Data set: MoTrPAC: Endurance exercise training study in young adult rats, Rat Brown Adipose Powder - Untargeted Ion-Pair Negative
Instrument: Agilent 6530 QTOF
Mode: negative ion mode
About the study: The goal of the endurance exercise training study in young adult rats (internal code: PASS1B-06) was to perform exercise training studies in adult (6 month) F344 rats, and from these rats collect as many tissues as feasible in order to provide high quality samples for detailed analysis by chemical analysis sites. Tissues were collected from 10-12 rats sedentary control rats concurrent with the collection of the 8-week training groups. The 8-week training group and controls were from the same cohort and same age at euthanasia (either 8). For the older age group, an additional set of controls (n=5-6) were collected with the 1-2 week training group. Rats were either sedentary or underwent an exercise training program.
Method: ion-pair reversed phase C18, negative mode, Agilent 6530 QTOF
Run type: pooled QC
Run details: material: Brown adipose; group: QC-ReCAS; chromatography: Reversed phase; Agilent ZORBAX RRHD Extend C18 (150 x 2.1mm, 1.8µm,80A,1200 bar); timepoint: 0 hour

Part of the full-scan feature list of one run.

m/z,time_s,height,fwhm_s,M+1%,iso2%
392.140,456,1.9e3,20,-,-
374.993,457,7.6e3,56,15,-
378.189,457,3.9e3,15,-,-
119.036,457,3.9e3,6,-,-
562.985,457,3.5e3,51,-,-
343.032,457,2.7e3,25,-,-
506.004,457,2.6e3,16,-,-
185.044,457,2.6e3,19,-,-
131.917,457,2.2e3,23,-,-
588.005,457,2.2e3,12,-,-
443.942,457,2.2e3,15,-,-
532.984,457,2.0e3,13,-,-
239.947,457,1.9e3,29,-,-
216.855,457,1.9e3,11,-,-
456.996,458,5.1e3,54,-,-
382.013,458,3.8e3,15,-,-
628.991,458,2.6e3,13,-,-
292.991,458,2.3e3,6,-,-
377.968,458,2.1e3,16,-,-
525.945,458,2.0e3,16,-,-
368.979,458,2.0e3,7,-,-
494.935,458,1.9e3,10,-,-
372.171,459,5.6e3,17,-,-
522.970,459,5.3e3,53,24,-
540.973,459,3.5e3,13,-,-
401.959,459,2.6e3,19,-,-
286.974,459,2.5e3,9,-,-
525.953,459,2.2e3,8,-,-
472.004,459,2.2e3,34,-,-
640.951,459,2.0e3,28,-,-
587.004,460,6.8e3,15,-,-
545.015,460,3.7e3,17,-,-
119.948,460,3.3e3,14,-,-
472.146,460,2.9e3,16,-,-
457.150,460,2.8e3,16,-,-
484.974,460,2.4e3,12,-,-
576.937,460,2.1e3,9,-,-
259.022,460,1.9e3,15,-,-
468.961,460,1.9e3,6,-,-
359.028,460,1.9e3,21,-,-
454.174,461,5.4e3,14,27,-
469.029,461,5.2e3,19,-,-
390.144,461,4.5e3,21,-,-
299.160,461,3.9e3,15,-,-
390.001,461,3.2e3,37,-,-
578.166,461,2.6e3,11,-,-
669.004,461,2.4e3,17,-,-
549.018,461,2.2e3,9,-,-
704.977,461,2.2e3,18,-,-
554.149,461,2.2e3,11,-,-
458.964,461,2.1e3,12,-,-
376.924,461,2.0e3,11,-,-
618.920,461,1.9e3,26,-,-
402.974,461,1.9e3,18,-,-
592.942,461,1.9e3,6,-,-
593.018,461,1.8e3,30,-,-
425.973,462,6.5e3,19,19,-
511.018,462,3.7e3,12,-,-
483.962,462,3.6e3,14,-,-
538.997,462,2.9e3,18,-,-
464.015,462,2.3e3,50,-,-
460.191,462,2.2e3,12,-,-
664.963,462,1.8e3,12,-,-
347.013,463,4.7e3,14,-,-
343.970,463,4.6e3,20,-,-
546.990,463,3.9e3,14,-,-
564.978,463,2.6e3,12,-,-
536.176,463,2.5e3,14,-,-
600.952,463,2.4e3,6,-,-
419.955,463,1.9e3,20,-,-
179.964,463,1.8e3,20,-,-
296.185,464,6.4e3,15,26,-
662.988,464,2.9e3,16,-,-
261.030,464,2.8e3,21,-,-
519.933,464,2.8e3,13,-,-
680.961,464,2.7e3,16,37,-
475.123,464,2.2e3,17,-,-
345.017,464,2.0e3,7,-,-
425.036,464,2.0e3,12,-,-
300.984,464,2.0e3,16,-,-
467.027,464,1.9e3,8,-,-
465.987,465,3.5e3,20,-,-
382.988,465,2.9e3,16,-,-
375.146,465,2.7e3,18,-,-
443.947,465,1.8e3,8,-,-
428.948,469,2.0e3,22,-,-
524.980,473,2.5e3,7,-,-
78.960,473,2.4e3,7,-,-
441.945,473,2.0e3,10,-,-
691.028,473,2.0e3,5,-,-
509.017,473,1.9e3,8,-,-
420.998,474,7.4e3,7,-,-
405.031,474,7.2e3,7,15,-
492.984,474,7.1e3,8,13,-
427.013,474,6.7e3,7,16,-
422.954,474,6.2e3,7,-,-
754.024,474,6.1e3,6,29,-
993.080,474,5.9e3,5,31,-
971.100,474,5.2e3,5,47,-
486.967,474,4.9e3,7,-,-
